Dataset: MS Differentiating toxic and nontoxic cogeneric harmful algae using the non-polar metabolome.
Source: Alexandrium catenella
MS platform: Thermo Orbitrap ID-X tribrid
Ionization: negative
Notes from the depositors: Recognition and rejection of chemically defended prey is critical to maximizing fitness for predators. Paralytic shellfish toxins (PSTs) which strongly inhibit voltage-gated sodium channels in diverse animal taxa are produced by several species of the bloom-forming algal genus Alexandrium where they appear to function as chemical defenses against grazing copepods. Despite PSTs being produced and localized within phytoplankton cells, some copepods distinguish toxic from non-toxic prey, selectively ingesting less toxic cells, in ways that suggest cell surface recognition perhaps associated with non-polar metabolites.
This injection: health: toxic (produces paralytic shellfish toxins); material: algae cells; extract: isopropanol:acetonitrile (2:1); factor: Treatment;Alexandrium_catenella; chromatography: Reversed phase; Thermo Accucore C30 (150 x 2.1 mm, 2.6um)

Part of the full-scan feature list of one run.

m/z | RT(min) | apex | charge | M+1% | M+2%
367.285 | 1.85 | 2.0e5 | - | - | -
909.450 | 1.85 | 1.9e5 | - | - | -
576.375 | 1.85 | 1.1e5 | - | - | -
173.926 | 1.85 | 9.7e4 | - | - | -
502.074 | 1.85 | 2.7e5 | 1 | 24 | 74
367.231 | 1.85 | 1.6e5 | - | - | -
701.210 | 1.85 | 1.3e5 | 1 | 45 | -
419.302 | 1.85 | 1.3e5 | - | - | -
192.989 | 1.85 | 1.2e5 | - | - | -
441.265 | 1.85 | 1.0e5 | - | - | -
713.951 | 1.86 | 2.0e5 | - | - | -
1049.533 | 1.86 | 1.7e5 | - | - | -
671.200 | 1.86 | 1.6e5 | 1 | 50 | -
784.994 | 1.86 | 1.3e5 | - | - | -
376.270 | 1.86 | 1.2e5 | - | - | -
416.338 | 1.86 | 1.2e5 | - | - | -
733.381 | 1.86 | 9.5e4 | - | - | -
898.972 | 1.87 | 1.7e5 | - | - | -
875.444 | 1.87 | 1.6e5 | 1 | 47 | -
313.239 | 1.87 | 1.4e5 | - | - | -
862.438 | 1.87 | 1.3e5 | - | - | -
519.274 | 1.88 | 2.1e5 | - | - | -
259.002 | 1.88 | 1.6e5 | - | - | -
439.286 | 1.88 | 1.4e5 | - | - | -
204.989 | 1.88 | 1.3e5 | - | - | -
923.465 | 1.88 | 1.1e5 | 1 | 53 | -
756.433 | 1.88 | 1.1e5 | - | - | -
826.460 | 1.88 | 1.1e5 | - | - | -
637.372 | 1.88 | 9.4e4 | - | - | -
295.228 | 1.89 | 2.5e5 | - | - | -
159.975 | 1.89 | 2.0e5 | - | - | -
629.225 | 1.89 | 1.8e5 | 1 | 47 | -
1263.360 | 1.89 | 1.7e5 | 1 | 86 | -
535.314 | 1.89 | 1.6e5 | - | - | -
391.001 | 1.89 | 1.5e5 | - | - | -
299.099 | 1.89 | 1.4e5 | - | - | -
713.503 | 1.89 | 1.2e5 | - | - | -
1050.537 | 1.89 | 1.1e5 | - | - | -
609.328 | 1.90 | 4.8e5 | 1 | 37 | -
383.317 | 1.90 | 1.6e5 | - | - | -
541.279 | 1.90 | 1.2e5 | - | - | -
985.551 | 1.90 | 9.4e4 | - | - | -
711.487 | 1.91 | 1.9e5 | 1 | 49 | -
935.465 | 1.91 | 9.6e4 | - | - | -
737.172 | 1.92 | 2.6e5 | 1 | 48 | 16
699.357 | 1.92 | 1.6e5 | 1 | 49 | -
659.155 | 1.92 | 1.4e5 | 1 | 56 | -
381.301 | 1.92 | 1.1e5 | - | - | -
638.321 | 1.92 | 1.1e5 | - | - | -
1294.373 | 1.93 | 1.9e5 | 1 | 51 | -
717.396 | 1.93 | 1.7e5 | - | - | -
1293.371 | 1.93 | 1.4e5 | - | - | -
653.301 | 1.93 | 1.4e5 | - | - | -
783.162 | 1.93 | 1.3e5 | 1 | 79 | -
439.126 | 1.93 | 1.2e5 | - | - | -
1247.365 | 1.93 | 1.2e5 | - | - | -
979.381 | 1.93 | 1.1e5 | - | - | -
889.442 | 1.93 | 1.1e5 | 1 | 52 | -
397.238 | 1.93 | 1.0e5 | - | - | -
244.986 | 1.93 | 9.6e4 | - | - | -
297.222 | 1.93 | 9.5e4 | - | - | -
381.247 | 1.94 | 2.6e5 | - | - | -
483.274 | 1.94 | 2.5e5 | 1 | 35 | -
679.407 | 1.94 | 2.4e5 | 1 | 55 | -
681.419 | 1.94 | 2.0e5 | 1 | 38 | -
172.830 | 1.94 | 2.0e5 | - | - | -
383.223 | 1.94 | 1.7e5 | 1 | 30 | -
1248.368 | 1.94 | 1.7e5 | 1 | 52 | -
897.372 | 1.95 | 6.3e5 | 1 | 63 | -
264.161 | 1.95 | 5.6e5 | 1 | 16 | -
672.185 | 1.95 | 4.8e5 | 1 | 26 | -
170.833 | 1.95 | 3.1e5 | - | - | -
407.187 | 1.95 | 2.9e5 | 1 | 23 | -
168.836 | 1.95 | 2.2e5 | - | - | -
374.111 | 1.95 | 1.3e5 | - | - | -
581.300 | 1.95 | 1.1e5 | - | - | -
747.409 | 1.95 | 1.1e5 | - | - | -
1067.544 | 1.95 | 1.0e5 | - | - | -
156.981 | 1.95 | 9.5e4 | - | - | -
536.345 | 1.96 | 5.9e5 | 1 | 24 | -
969.556 | 1.96 | 4.4e5 | 1 | 57 | 19
1299.540 | 1.96 | 3.3e5 | 1 | 110 | 54
402.114 | 1.96 | 2.4e5 | 1 | 18 | -
1051.549 | 1.96 | 1.2e5 | 1 | 85 | -
399.218 | 1.96 | 9.9e4 | - | - | -
1158.551 | 1.97 | 5.4e5 | 1 | 61 | 31
392.085 | 1.97 | 2.1e5 | - | - | -
231.932 | 1.97 | 1.5e5 | - | - | -
635.356 | 1.97 | 9.8e4 | - | - | -
417.211 | 1.97 | 4.1e5 | 1 | 32 | -
466.274 | 1.97 | 1.4e5 | - | - | -
588.375 | 1.98 | 3.4e5 | 1 | 34 | -
425.327 | 1.98 | 1.9e5 | 1 | 33 | -
229.196 | 1.98 | 1.7e5 | - | - | -
547.380 | 1.98 | 1.5e5 | - | - | -
762.553 | 1.98 | 1.3e5 | - | - | -
519.027 | 1.98 | 1.1e5 | - | - | -
699.381 | 1.99 | 5.9e5 | 1 | 44 | -
544.290 | 1.99 | 3.1e5 | 1 | 39 | -
757.381 | 1.99 | 1.6e5 | - | - | -
1091.719 | 1.99 | 1.4e5 | 1 | 58 | -
718.954 | 1.99 | 1.2e5 | - | - | -
469.354 | 1.99 | 9.8e4 | - | - | -
230.987 | 1.99 | 9.7e4 | - | - | -
430.297 | 2.00 | 2.8e5 | - | - | -
648.344 | 2.00 | 1.3e5 | - | - | -
255.233 | 2.00 | 1.2e5 | - | - | -
465.018 | 2.00 | 1.0e5 | - | - | -
903.543 | 2.00 | 9.7e4 | - | - | -
1513.098 | 2.01 | 3.2e5 | 1 | 80 | 30
1654.090 | 2.01 | 1.9e5 | 1 | 116 | 64
1550.893 | 2.01 | 1.4e5 | 2 | 139 | -
369.243 | 2.01 | 1.2e5 | - | - | -
429.286 | 2.02 | 3.0e5 | 1 | 23 | -
1305.711 | 2.02 | 3.0e5 | 1 | 112 | 36
1235.717 | 2.02 | 1.8e5 | 2 | 96 | -
1550.394 | 2.02 | 1.7e5 | 1 | 117 | 44
771.396 | 2.02 | 1.4e5 | 1 | 49 | -
1937.072 | 2.02 | 1.4e5 | - | - | -
659.401 | 2.02 | 1.2e5 | - | - | -
1621.389 | 2.02 | 1.2e5 | - | - | -
1795.079 | 2.02 | 1.1e5 | - | - | -
1479.899 | 2.02 | 1.0e5 | 2 | 118 | -
497.386 | 2.02 | 9.7e4 | - | - | -
1795.576 | 2.02 | 9.6e4 | 2 | 231 | -
397.332 | 2.03 | 6.2e5 | 1 | 40 | -
381.231 | 2.03 | 5.0e5 | 1 | 19 | -
629.348 | 2.03 | 4.9e5 | 1 | 38 | -
1306.212 | 2.03 | 1.9e5 | 2 | 177 | -
990.532 | 2.03 | 1.7e5 | 2 | 136 | -
299.259 | 2.03 | 1.6e5 | - | - | -
720.400 | 2.03 | 1.5e5 | - | - | -
645.343 | 2.03 | 1.0e5 | - | - | -
333.220 | 2.04 | 4.0e5 | 1 | 19 | 41
395.244 | 2.04 | 3.5e5 | 1 | 21 | -
692.459 | 2.04 | 2.8e5 | 1 | 37 | -
413.270 | 2.04 | 2.3e5 | 1 | 31 | -
1007.520 | 2.04 | 2.3e5 | 1 | 51 | -
618.385 | 2.04 | 1.6e5 | - | - | -
354.301 | 2.04 | 9.6e4 | - | - | -
759.396 | 2.04 | 9.5e4 | - | - | -
689.247 | 2.05 | 3.5e5 | 1 | 42 | 25
705.242 | 2.05 | 1.9e5 | 1 | 41 | -
717.422 | 2.05 | 1.6e5 | 1 | 45 | -
580.339 | 2.05 | 1.5e5 | - | - | -
483.370 | 2.05 | 1.1e5 | - | - | -
785.411 | 2.05 | 1.0e5 | - | - | -
339.290 | 2.06 | 2.2e5 | - | - | -
879.431 | 2.06 | 2.0e5 | - | - | -
678.363 | 2.06 | 1.7e5 | - | - | -
395.317 | 2.06 | 1.6e5 | - | - | -
439.343 | 2.06 | 1.4e5 | - | - | -
744.344 | 2.06 | 1.0e5 | - | - | -
413.327 | 2.07 | 1.6e5 | - | - | -
737.415 | 2.07 | 1.5e5 | - | - | -
863.483 | 2.07 | 1.3e5 | 1 | 51 | -
386.197 | 2.07 | 1.2e5 | - | - | -
692.344 | 2.07 | 1.1e5 | - | - | -
683.199 | 2.08 | 6.1e5 | 1 | 41 | 16
425.258 | 2.08 | 4.8e5 | 1 | 30 | -
257.213 | 2.08 | 4.6e5 | 1 | 17 | -
734.186 | 2.08 | 3.3e5 | 1 | 57 | 19
725.396 | 2.08 | 1.3e5 | - | - | -
665.325 | 2.09 | 4.6e5 | 1 | 58 | 30
1269.530 | 2.09 | 3.8e5 | - | - | -
381.247 | 2.09 | 2.6e5 | 1 | 31 | -
1083.490 | 2.09 | 2.0e5 | 1 | 60 | -
1271.534 | 2.09 | 1.9e5 | - | - | -
401.254 | 2.09 | 1.8e5 | - | - | -
743.341 | 2.09 | 1.8e5 | - | - | -
887.481 | 2.09 | 1.7e5 | - | - | -
963.496 | 2.09 | 1.4e5 | 1 | 66 | -
273.017 | 2.09 | 1.3e5 | - | - | -
675.150 | 2.09 | 1.2e5 | - | - | -
1315.535 | 2.09 | 1.1e5 | 1 | 127 | -
1128.541 | 2.09 | 1.0e5 | - | - | -
562.359 | 2.09 | 9.8e4 | - | - | -
353.215 | 2.09 | 5.1e5 | 1 | 24 | -
642.174 | 2.09 | 3.9e5 | 1 | 21 | -
469.285 | 2.09 | 2.9e5 | 1 | 36 | -
756.490 | 2.09 | 2.9e5 | 1 | 40 | -
939.383 | 2.09 | 2.5e5 | 1 | 58 | -
168.836 | 2.09 | 2.0e5 | - | - | -
513.311 | 2.09 | 1.9e5 | - | - | -
688.180 | 2.09 | 1.8e5 | - | - | -
773.414 | 2.09 | 1.5e5 | 1 | 55 | -
865.463 | 2.09 | 1.1e5 | - | - | -
889.496 | 2.09 | 9.6e4 | - | - | -
170.833 | 2.10 | 2.9e5 | - | - | -
1279.356 | 2.10 | 2.8e5 | 1 | 88 | 57
531.319 | 2.10 | 2.7e5 | 1 | 27 | -
707.161 | 2.10 | 2.7e5 | - | - | -
790.511 | 2.10 | 2.5e5 | 1 | 30 | -
610.473 | 2.10 | 2.3e5 | - | - | -
670.417 | 2.10 | 2.2e5 | 1 | 50 | -
847.452 | 2.10 | 1.9e5 | 1 | 39 | -
458.162 | 2.10 | 1.9e5 | - | - | -
1113.465 | 2.10 | 1.5e5 | 1 | 72 | -
557.336 | 2.10 | 1.1e5 | - | - | -
657.310 | 2.10 | 1.1e5 | - | - | -
421.239 | 2.10 | 9.5e4 | - | - | -
375.236 | 2.11 | 3.4e5 | - | - | -
401.235 | 2.11 | 3.0e5 | - | - | -
841.438 | 2.11 | 2.3e5 | 1 | 41 | -
401.164 | 2.11 | 2.2e5 | - | - | -
172.830 | 2.11 | 1.8e5 | - | - | -
369.301 | 2.11 | 1.4e5 | - | - | -
611.320 | 2.11 | 1.2e5 | - | - | -
775.431 | 2.11 | 1.1e5 | - | - | -
200.859 | 2.11 | 1.0e5 | - | - | -
160.974 | 2.11 | 9.5e4 | - | - | -
735.400 | 2.11 | 9.5e4 | - | - | -
1270.533 | 2.12 | 4.6e5 | - | - | -
859.450 | 2.12 | 3.8e5 | 1 | 61 | -
791.426 | 2.12 | 3.2e5 | 1 | 53 | -
879.478 | 2.12 | 2.7e5 | 1 | 50 | -
437.247 | 2.13 | 3.8e5 | 1 | 31 | 41
411.348 | 2.13 | 3.8e5 | 1 | 28 | -
159.975 | 2.13 | 3.5e5 | - | - | -
711.501 | 2.13 | 2.8e5 | 1 | 50 | -
455.317 | 2.13 | 2.7e5 | 1 | 40 | -
639.387 | 2.13 | 2.6e5 | - | - | -
845.471 | 2.13 | 2.3e5 | - | - | -
871.565 | 2.13 | 2.3e5 | 1 | 72 | -
285.208 | 2.13 | 1.6e5 | - | - | -
475.267 | 2.13 | 1.4e5 | - | - | -
1025.076 | 2.13 | 1.3e5 | - | - | -
489.261 | 2.13 | 1.2e5 | - | - | -
439.286 | 2.13 | 1.1e5 | 1 | 47 | -
888.484 | 2.13 | 1.0e5 | - | - | -
551.033 | 2.13 | 9.7e4 | - | - | -
684.433 | 2.14 | 6.0e5 | 1 | 46 | -
987.496 | 2.14 | 4.0e5 | 1 | 54 | -
423.291 | 2.14 | 3.5e5 | 1 | 31 | -
401.270 | 2.14 | 3.2e5 | 1 | 39 | -
691.427 | 2.14 | 3.2e5 | - | - | -
719.257 | 2.14 | 3.1e5 | 1 | 40 | -
662.346 | 2.14 | 2.7e5 | 1 | 50 | -
854.543 | 2.14 | 2.1e5 | 1 | 52 | -
513.323 | 2.14 | 1.8e5 | - | - | -
341.212 | 2.14 | 1.7e5 | - | - | -
501.267 | 2.14 | 1.4e5 | - | - | -
885.465 | 2.14 | 1.3e5 | - | - | -
962.564 | 2.14 | 1.2e5 | - | - | -
159.979 | 2.14 | 1.2e5 | - | - | -
938.996 | 2.14 | 1.0e5 | - | - | -
569.022 | 2.14 | 9.6e4 | - | - | -
174.829 | 2.14 | 9.4e4 | - | - | -
1305.711 | 2.15 | 5.9e5 | 1 | 92 | 38
511.269 | 2.15 | 4.1e5 | 1 | 50 | -
669.184 | 2.15 | 3.8e5 | 1 | 29 | -
409.332 | 2.15 | 2.7e5 | - | - | -
447.276 | 2.15 | 2.3e5 | - | - | -
749.425 | 2.15 | 2.2e5 | 1 | 49 | -
811.533 | 2.15 | 2.1e5 | - | - | -
453.359 | 2.15 | 2.0e5 | - | - | -
429.286 | 2.15 | 1.9e5 | - | - | -
427.343 | 2.15 | 1.6e5 | - | - | -
682.429 | 2.15 | 1.4e5 | - | - | -
437.023 | 2.15 | 1.3e5 | - | - | -
441.359 | 2.15 | 1.2e5 | - | - | -
489.302 | 2.15 | 1.1e5 | - | - | -
680.431 | 2.15 | 9.6e4 | - | - | -
501.196 | 2.15 | 9.5e4 | - | - | -
720.352 | 2.16 | 4.8e5 | 1 | 35 | -
395.247 | 2.16 | 4.4e5 | 1 | 24 | -
299.099 | 2.16 | 2.7e5 | - | - | -
665.403 | 2.16 | 1.4e5 | - | - | -
511.401 | 2.16 | 1.3e5 | - | - | -
308.998 | 2.16 | 1.2e5 | - | - | -
788.496 | 2.16 | 1.1e5 | - | - | -
959.502 | 2.17 | 2.0e5 | 1 | 46 | -
564.338 | 2.17 | 1.0e5 | - | - | -
271.228 | 2.18 | 6.1e5 | - | - | -
795.274 | 2.18 | 4.5e5 | 1 | 44 | -
866.510 | 2.18 | 4.1e5 | 1 | 47 | -
966.541 | 2.18 | 2.3e5 | 1 | 60 | -
757.438 | 2.18 | 1.8e5 | - | - | -
651.305 | 2.18 | 1.5e5 | - | - | -
564.344 | 2.18 | 1.4e5 | - | - | -
903.440 | 2.18 | 1.4e5 | - | - | -
605.315 | 2.18 | 1.3e5 | - | - | -
637.372 | 2.18 | 1.3e5 | - | - | -
355.321 | 2.18 | 1.0e5 | - | - | -
918.990 | 2.19 | 3.2e5 | 1 | 25 | -
746.449 | 2.19 | 2.4e5 | 1 | 56 | -
620.401 | 2.19 | 2.3e5 | - | - | -
862.533 | 2.19 | 2.1e5 | 1 | 49 | -
399.254 | 2.19 | 1.9e5 | 1 | 36 | -
367.264 | 2.19 | 1.8e5 | - | - | -
1283.546 | 2.19 | 1.6e5 | 1 | 77 | -
1297.526 | 2.19 | 1.4e5 | 1 | 98 | -
1190.737 | 2.19 | 1.4e5 | 1 | 76 | -
877.462 | 2.19 | 1.4e5 | - | - | -
401.005 | 2.19 | 9.4e4 | - | - | -
655.421 | 2.20 | 4.9e5 | 1 | 53 | -
961.517 | 2.20 | 3.7e5 | 1 | 57 | 22
935.484 | 2.20 | 3.5e5 | 1 | 47 | -
562.323 | 2.20 | 2.9e5 | 1 | 30 | -
413.339 | 2.20 | 2.2e5 | 1 | 37 | -
769.415 | 2.20 | 1.9e5 | 1 | 66 | -
691.398 | 2.20 | 1.8e5 | 1 | 56 | -
755.424 | 2.20 | 1.5e5 | - | - | -
500.360 | 2.20 | 1.4e5 | - | - | -
653.406 | 2.20 | 1.3e5 | - | - | -
815.404 | 2.20 | 1.2e5 | - | - | -
401.143 | 2.20 | 1.1e5 | - | - | -
997.494 | 2.20 | 1.1e5 | 1 | 65 | -
369.207 | 2.21 | 6.0e5 | 1 | 23 | -
301.217 | 2.21 | 2.5e5 | - | - | -
656.190 | 2.21 | 2.3e5 | - | - | -
439.274 | 2.21 | 2.2e5 | - | - | -
628.368 | 2.21 | 1.9e5 | 1 | 34 | -
783.454 | 2.21 | 1.4e5 | - | - | -
459.312 | 2.21 | 1.4e5 | - | - | -
550.353 | 2.21 | 1.3e5 | - | - | -
387.026 | 2.21 | 1.2e5 | - | - | -
881.494 | 2.21 | 1.2e5 | - | - | -
1075.511 | 2.21 | 1.0e5 | 1 | 81 | -
276.992 | 2.21 | 1.0e5 | - | - | -
441.301 | 2.21 | 2.4e5 | - | - | -
719.140 | 2.21 | 1.9e5 | - | - | -
344.080 | 2.21 | 1.7e5 | - | - | -
483.301 | 2.21 | 1.4e5 | - | - | -
880.543 | 2.21 | 1.3e5 | - | - | -
754.415 | 2.21 | 1.3e5 | - | - | -
689.412 | 2.21 | 1.0e5 | - | - | -
451.039 | 2.21 | 9.8e4 | - | - | -
949.588 | 2.21 | 9.7e4 | - | - | -
803.426 | 2.22 | 3.0e5 | 1 | 49 | -
520.387 | 2.22 | 1.6e5 | - | - | -
594.349 | 2.22 | 1.6e5 | - | - | -
423.348 | 2.22 | 1.4e5 | - | - | -
881.449 | 2.22 | 1.2e5 | - | - | -
355.019 | 2.22 | 1.2e5 | - | - | -
493.358 | 2.23 | 4.2e5 | 1 | 34 | -
383.259 | 2.23 | 3.2e5 | 1 | 35 | -
747.289 | 2.23 | 3.2e5 | 1 | 48 | -
429.265 | 2.23 | 2.2e5 | - | - | -
339.233 | 2.23 | 1.7e5 | - | - | -
818.948 | 2.23 | 1.5e5 | - | - | -
855.478 | 2.23 | 1.3e5 | 1 | 64 | -
896.450 | 2.23 | 1.1e5 | - | - | -
194.989 | 2.23 | 1.1e5 | - | - | -
833.425 | 2.24 | 4.9e5 | 1 | 54 | 14
404.302 | 2.24 | 2.7e5 | - | - | -
727.226 | 2.24 | 2.6e5 | 1 | 38 | -
1379.811 | 2.24 | 2.2e5 | 1 | 52 | 35
365.236 | 2.24 | 2.0e5 | - | - | -
899.463 | 2.24 | 1.9e5 | 1 | 55 | -
377.142 | 2.24 | 1.5e5 | - | - | -
784.486 | 2.24 | 1.3e5 | - | - | -
689.437 | 2.24 | 1.1e5 | - | - | -
869.470 | 2.24 | 1.0e5 | - | - | -
737.415 | 2.25 | 4.5e5 | 1 | 46 | -
911.441 | 2.25 | 4.2e5 | 1 | 53 | -
957.431 | 2.25 | 4.0e5 | 1 | 50 | -
467.375 | 2.25 | 2.6e5 | - | - | -
724.464 | 2.25 | 1.8e5 | - | - | -
1053.108 | 2.25 | 1.7e5 | - | - | -
941.436 | 2.25 | 1.6e5 | 1 | 70 | -
700.198 | 2.25 | 1.3e5 | - | - | -
939.130 | 2.25 | 1.1e5 | - | - | -
939.421 | 2.25 | 1.1e5 | - | - | -
720.490 | 2.26 | 6.0e5 | 1 | 58 | -
1033.539 | 2.26 | 4.3e5 | 1 | 75 | -
782.470 | 2.26 | 4.1e5 | 1 | 27 | -
817.430 | 2.26 | 2.3e5 | 1 | 43 | -
659.401 | 2.26 | 2.2e5 | 1 | 40 | -
944.552 | 2.26 | 1.2e5 | - | - | -
571.348 | 2.26 | 1.2e5 | - | - | -
478.391 | 2.26 | 1.1e5 | - | - | -
750.465 | 2.26 | 1.1e5 | - | - | -
681.401 | 2.26 | 1.0e5 | - | - | -
719.416 | 2.26 | 1.0e5 | - | - | -
670.417 | 2.26 | 1.0e5 | - | - | -
697.396 | 2.26 | 9.9e4 | - | - | -
399.009 | 2.26 | 9.4e4 | - | - | -
797.449 | 2.27 | 3.6e5 | 1 | 46 | -
916.511 | 2.27 | 2.6e5 | - | - | -
895.447 | 2.27 | 2.3e5 | - | - | -
800.532 | 2.27 | 1.7e5 | 1 | 46 | -
227.129 | 2.27 | 1.4e5 | - | - | -
779.438 | 2.27 | 1.2e5 | - | - | -
769.413 | 2.27 | 1.1e5 | - | - | -
1534.878 | 2.27 | 1.0e5 | - | - | -
268.986 | 2.27 | 9.8e4 | - | - | -
539.433 | 2.27 | 9.7e4 | - | - | -
784.522 | 2.28 | 5.9e5 | 1 | 41 | -
357.264 | 2.28 | 1.9e5 | - | - | -
622.417 | 2.28 | 1.8e5 | - | - | -
873.502 | 2.28 | 1.8e5 | - | - | -
710.448 | 2.28 | 1.3e5 | - | - | -
685.417 | 2.28 | 1.1e5 | - | - | -
527.339 | 2.28 | 1.1e5 | - | - | -
439.380 | 2.29 | 5.4e5 | 1 | 27 | -
759.922 | 2.29 | 2.7e5 | - | - | -
665.412 | 2.29 | 2.7e5 | 1 | 49 | -
901.478 | 2.29 | 1.6e5 | 1 | 52 | -
737.431 | 2.29 | 1.6e5 | 2 | 124 | -
